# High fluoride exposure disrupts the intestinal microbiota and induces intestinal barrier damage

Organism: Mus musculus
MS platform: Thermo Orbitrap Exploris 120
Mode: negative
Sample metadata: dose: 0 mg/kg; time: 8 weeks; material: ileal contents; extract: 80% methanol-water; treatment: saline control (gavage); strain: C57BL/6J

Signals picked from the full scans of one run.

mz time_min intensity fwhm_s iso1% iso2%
259.1006 6.82 5.2e5 2 - -
825.5158 6.82 5.2e5 4 - -
515.2863 6.82 5.2e5 2 - -
477.3034 6.82 4.9e5 3 - -
474.2844 6.82 4.8e5 8 - -
834.6295 6.82 2.2e6 7 60 -
99.9256 6.82 2.1e6 7 - -
862.6597 6.82 1.6e6 5 61 -
608.5250 6.82 1.3e6 3 43 -
507.2724 6.82 1.2e6 4 - -
396.3105 6.82 1.1e6 3 33 -
440.0734 6.82 9.9e5 4 - -
417.2126 6.82 7.6e5 2 - -
214.8589 6.82 7.5e5 2 - -
297.1525 6.82 6.6e5 4 - -
646.4262 6.82 6.2e5 4 - -
656.2001 6.82 5.6e5 4 - -
531.2723 6.82 5.1e5 3 - -
165.0190 6.83 1.7e6 6 - -
470.2637 6.83 1.3e6 6 - -
876.6757 6.83 9.7e5 6 - -
487.3262 6.83 9.2e5 3 - -
630.4762 6.83 6.4e5 3 - -
577.3925 6.83 5.4e5 4 - -
480.2801 6.83 5.1e5 4 - -
428.1605 6.83 5.0e5 4 - -
381.1937 6.83 2.6e6 4 22 -
616.2050 6.83 8.9e5 4 - -
618.2032 6.83 6.0e5 5 - -
586.5038 6.83 5.9e5 3 45 -
419.2557 6.83 5.8e5 3 - -
423.3257 6.83 4.9e5 4 - -
405.3128 6.84 9.7e5 3 - -
391.2610 6.84 7.5e5 2 - -
764.5230 6.84 7.4e5 1 - -
455.2098 6.84 5.8e5 2 - -
146.9271 6.85 1.6e6 9 - -
488.2930 6.85 1.1e6 2 - -
665.5202 6.85 7.2e5 2 33 -
824.5124 6.85 5.4e5 40 - -
